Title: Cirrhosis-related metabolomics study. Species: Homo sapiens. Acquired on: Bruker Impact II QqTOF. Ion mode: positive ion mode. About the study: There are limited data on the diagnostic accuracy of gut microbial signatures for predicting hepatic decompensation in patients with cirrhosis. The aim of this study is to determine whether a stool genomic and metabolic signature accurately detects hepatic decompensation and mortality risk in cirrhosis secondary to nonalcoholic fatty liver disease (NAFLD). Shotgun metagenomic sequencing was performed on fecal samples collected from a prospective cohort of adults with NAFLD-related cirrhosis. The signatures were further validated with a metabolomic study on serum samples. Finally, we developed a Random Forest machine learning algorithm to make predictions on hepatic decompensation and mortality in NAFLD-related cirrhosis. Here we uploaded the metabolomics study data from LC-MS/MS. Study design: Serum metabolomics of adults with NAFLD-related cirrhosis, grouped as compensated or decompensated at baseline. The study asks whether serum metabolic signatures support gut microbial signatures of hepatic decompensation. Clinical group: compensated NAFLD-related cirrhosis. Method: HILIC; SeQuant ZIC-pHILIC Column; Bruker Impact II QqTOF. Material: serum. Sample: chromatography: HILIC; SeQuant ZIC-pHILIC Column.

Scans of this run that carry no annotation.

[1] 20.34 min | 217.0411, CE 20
98.9753	100
116.9859	27

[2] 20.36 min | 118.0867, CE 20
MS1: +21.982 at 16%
118.0861	100

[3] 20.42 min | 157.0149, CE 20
98.9759	100

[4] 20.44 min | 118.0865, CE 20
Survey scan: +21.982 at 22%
118.0864	100

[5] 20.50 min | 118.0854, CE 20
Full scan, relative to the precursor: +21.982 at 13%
118.0863	100

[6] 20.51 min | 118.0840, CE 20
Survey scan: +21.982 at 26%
118.0860	100

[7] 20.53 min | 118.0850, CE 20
118.0866	100

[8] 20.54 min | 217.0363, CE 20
98.9750	100
116.9866	39

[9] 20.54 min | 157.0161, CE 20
98.9743	100

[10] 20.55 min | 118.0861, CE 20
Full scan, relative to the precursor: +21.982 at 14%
118.0866	100

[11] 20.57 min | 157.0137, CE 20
98.9746	100

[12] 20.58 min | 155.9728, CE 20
98.9752	100

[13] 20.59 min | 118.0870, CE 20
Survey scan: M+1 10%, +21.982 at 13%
118.0866	100

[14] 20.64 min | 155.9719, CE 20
98.9745	100

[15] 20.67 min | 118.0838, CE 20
118.0863	100

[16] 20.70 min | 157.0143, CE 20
98.9754	100

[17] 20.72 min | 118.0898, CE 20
118.0853	100

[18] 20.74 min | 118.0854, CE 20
118.0857	100

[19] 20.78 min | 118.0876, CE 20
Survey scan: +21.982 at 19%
118.0860	100

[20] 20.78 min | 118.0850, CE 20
118.0853	100

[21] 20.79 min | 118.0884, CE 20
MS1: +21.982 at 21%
118.0867	100

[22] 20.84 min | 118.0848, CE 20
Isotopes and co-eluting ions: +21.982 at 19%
118.0864	100

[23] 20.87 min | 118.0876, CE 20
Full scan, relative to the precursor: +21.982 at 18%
118.0857	100

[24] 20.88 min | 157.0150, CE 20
98.9748	100

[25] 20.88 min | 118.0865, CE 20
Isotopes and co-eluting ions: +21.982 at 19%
118.0856	100

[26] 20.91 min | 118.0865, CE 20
118.0863	100

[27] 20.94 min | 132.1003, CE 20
86.0958	100

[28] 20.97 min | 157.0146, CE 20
98.9751	100

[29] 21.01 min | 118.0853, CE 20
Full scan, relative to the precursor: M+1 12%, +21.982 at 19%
118.0861	100

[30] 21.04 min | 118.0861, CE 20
118.0863	100

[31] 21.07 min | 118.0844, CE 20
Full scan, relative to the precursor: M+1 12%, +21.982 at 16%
118.0859	100

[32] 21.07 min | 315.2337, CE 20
315.2299	100

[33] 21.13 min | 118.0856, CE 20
118.0861	100

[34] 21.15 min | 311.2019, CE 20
311.2012	100

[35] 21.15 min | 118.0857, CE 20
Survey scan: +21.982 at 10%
118.0862	100

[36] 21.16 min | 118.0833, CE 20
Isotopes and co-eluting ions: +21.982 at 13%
118.0859	100

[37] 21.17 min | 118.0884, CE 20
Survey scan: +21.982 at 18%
118.0865	100

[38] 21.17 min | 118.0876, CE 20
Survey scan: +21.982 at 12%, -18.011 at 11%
118.0859	100

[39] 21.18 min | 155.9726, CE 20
98.9756	100

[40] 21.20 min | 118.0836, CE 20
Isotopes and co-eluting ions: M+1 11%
118.0862	100

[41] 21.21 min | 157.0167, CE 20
98.9759	100

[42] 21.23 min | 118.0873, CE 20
118.0866	100

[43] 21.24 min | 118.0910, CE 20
118.0863	100

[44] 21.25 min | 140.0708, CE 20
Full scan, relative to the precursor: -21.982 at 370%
83.0211	100

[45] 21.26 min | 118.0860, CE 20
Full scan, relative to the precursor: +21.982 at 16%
118.0864	100

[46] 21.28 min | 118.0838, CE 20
118.0858	100

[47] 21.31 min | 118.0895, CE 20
118.0867	100

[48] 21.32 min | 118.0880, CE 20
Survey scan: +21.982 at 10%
118.0857	100

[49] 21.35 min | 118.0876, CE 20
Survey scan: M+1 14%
118.0866	100

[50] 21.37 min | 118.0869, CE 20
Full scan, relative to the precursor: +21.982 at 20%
118.0855	100

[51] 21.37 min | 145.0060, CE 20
83.0208	100

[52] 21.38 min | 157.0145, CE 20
98.9757	100

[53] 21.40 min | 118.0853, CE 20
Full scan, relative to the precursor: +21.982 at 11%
118.0858	100

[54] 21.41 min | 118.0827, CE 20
118.0863	100

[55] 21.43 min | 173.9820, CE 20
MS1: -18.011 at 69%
118.0855	100

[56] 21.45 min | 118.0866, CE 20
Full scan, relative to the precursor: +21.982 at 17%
72.0801	68
118.0862	100

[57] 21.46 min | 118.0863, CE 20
118.0867	100

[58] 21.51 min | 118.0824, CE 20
118.0865	100

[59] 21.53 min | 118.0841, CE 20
118.0863	100

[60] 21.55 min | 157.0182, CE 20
98.9749	100

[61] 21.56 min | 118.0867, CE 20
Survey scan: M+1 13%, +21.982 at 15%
118.0853	100

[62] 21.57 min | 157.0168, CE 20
98.9751	100

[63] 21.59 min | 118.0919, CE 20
118.0861	100

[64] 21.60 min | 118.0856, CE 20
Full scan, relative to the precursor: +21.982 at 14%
118.0862	100

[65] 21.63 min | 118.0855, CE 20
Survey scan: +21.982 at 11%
118.0863	100

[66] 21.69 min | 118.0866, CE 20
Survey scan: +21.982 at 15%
118.0862	100

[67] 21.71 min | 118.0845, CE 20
118.0857	100

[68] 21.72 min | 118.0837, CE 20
118.0859	100

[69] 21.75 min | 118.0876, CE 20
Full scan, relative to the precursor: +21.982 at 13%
118.0860	100

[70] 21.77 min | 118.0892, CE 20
118.0869	100

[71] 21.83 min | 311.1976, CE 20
311.2008	100

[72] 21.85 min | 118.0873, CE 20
118.0860	100

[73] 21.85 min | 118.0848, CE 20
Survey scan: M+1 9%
118.0864	100

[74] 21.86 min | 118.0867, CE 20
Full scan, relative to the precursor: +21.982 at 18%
118.0866	100

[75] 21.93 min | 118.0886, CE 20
118.0861	100

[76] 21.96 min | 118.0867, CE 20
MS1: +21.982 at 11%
118.0862	100

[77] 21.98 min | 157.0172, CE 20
98.9748	100

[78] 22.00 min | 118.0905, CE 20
118.0865	100

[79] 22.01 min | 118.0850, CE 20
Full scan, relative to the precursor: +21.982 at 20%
118.0866	100

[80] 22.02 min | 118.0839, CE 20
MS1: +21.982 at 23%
118.0863	100

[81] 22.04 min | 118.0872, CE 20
118.0866	100

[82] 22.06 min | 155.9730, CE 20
98.9751	100

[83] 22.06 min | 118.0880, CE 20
72.0806	42
118.0859	100

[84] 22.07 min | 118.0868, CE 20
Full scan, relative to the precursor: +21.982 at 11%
118.0857	100

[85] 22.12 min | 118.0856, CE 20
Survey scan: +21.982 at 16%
118.0859	100

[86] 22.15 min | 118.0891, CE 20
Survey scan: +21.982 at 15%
118.0869	100

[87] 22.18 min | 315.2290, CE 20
315.2320	100

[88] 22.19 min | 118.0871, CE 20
118.0863	100

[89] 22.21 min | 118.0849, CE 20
118.0858	100

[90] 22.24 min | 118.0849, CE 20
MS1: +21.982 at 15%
118.0860	100

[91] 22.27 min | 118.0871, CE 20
118.0869	100

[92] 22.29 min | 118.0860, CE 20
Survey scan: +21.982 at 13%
118.0861	100

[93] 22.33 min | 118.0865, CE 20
118.0870	100

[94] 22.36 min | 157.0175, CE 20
98.9750	100

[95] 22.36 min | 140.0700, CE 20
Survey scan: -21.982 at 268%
83.0209	100

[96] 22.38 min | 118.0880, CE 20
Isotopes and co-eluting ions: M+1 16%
118.0859	100

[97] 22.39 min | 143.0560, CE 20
83.0217	100

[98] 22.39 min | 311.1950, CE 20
311.2006	100

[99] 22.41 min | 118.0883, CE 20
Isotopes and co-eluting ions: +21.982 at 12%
118.0862	100

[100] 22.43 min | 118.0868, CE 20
118.0863	100

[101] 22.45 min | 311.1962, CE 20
311.2002	100

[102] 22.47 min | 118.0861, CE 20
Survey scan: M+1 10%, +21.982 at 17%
118.0861	100

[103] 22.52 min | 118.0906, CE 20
118.0863	100

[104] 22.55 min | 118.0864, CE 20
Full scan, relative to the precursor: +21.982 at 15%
118.0861	100

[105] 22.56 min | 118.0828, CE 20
118.0860	100

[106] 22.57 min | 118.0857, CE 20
118.0860	100

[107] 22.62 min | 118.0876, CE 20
118.0854	100

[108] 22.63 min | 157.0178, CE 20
98.9750	100

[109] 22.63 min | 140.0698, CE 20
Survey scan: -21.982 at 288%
83.0224	100

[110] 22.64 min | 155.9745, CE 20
98.9747	100

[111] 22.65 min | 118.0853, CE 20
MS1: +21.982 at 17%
118.0870	100

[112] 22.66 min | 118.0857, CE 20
118.0864	100

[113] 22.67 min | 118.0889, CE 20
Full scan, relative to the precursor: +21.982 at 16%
118.0858	100

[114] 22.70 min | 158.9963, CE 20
98.9757	100

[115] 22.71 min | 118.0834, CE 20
118.0853	100

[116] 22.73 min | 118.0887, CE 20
118.0867	100

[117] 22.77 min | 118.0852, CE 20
118.0860	100

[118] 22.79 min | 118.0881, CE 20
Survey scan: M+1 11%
72.0804	46
118.0872	100
